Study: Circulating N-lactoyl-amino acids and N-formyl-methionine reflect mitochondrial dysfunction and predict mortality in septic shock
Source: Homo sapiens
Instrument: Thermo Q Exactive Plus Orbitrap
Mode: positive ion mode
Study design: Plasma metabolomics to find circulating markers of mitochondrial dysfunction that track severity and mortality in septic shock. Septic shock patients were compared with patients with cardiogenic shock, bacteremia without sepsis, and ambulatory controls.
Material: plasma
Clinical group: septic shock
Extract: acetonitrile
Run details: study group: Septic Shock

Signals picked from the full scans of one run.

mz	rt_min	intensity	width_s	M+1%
860.037	5.78	4.3e5	6	-
587.475	5.78	3.0e5	6	-
656.912	5.78	2.2e5	8	-
432.974	5.79	8.5e5	15	-
500.992	5.79	7.3e5	15	-
186.982	5.79	6.8e5	15	-
761.517	5.79	5.8e5	9	-
514.968	5.79	5.5e5	7	-
664.998	5.79	3.9e5	17	-
350.972	5.79	3.8e5	9	-
884.522	5.79	3.5e5	10	-
575.495	5.79	3.5e5	6	-
135.003	5.79	3.4e5	28	-
543.982	5.79	2.7e5	5	-
745.623	5.79	2.3e5	9	-
802.020	5.81	1.1e6	8	-
568.992	5.81	9.4e5	10	-
826.481	5.81	9.0e5	9	-
336.986	5.81	8.8e5	14	-
937.003	5.81	8.4e5	8	-
867.482	5.81	7.9e5	10	163
616.978	5.81	7.3e5	7	-
172.980	5.81	6.3e5	34	-
751.963	5.81	6.0e5	7	-
720.516	5.81	5.9e5	8	-
710.962	5.81	5.5e5	9	-
949.484	5.81	5.0e5	13	160
744.979	5.81	5.0e5	8	-
251.983	5.81	4.3e5	32	-
843.520	5.81	4.1e5	15	-
833.965	5.81	3.8e5	9	-
87.218	5.81	3.6e5	6	-
937.505	5.81	3.1e5	7	-
920.966	5.81	3.1e5	8	-
505.473	5.81	2.9e5	6	-
430.104	5.81	2.8e5	8	-
638.012	5.83	1.1e6	10	48
907.983	5.83	1.1e6	14	-
75.444	5.83	1.1e6	9	-
773.499	5.83	1.1e6	9	-
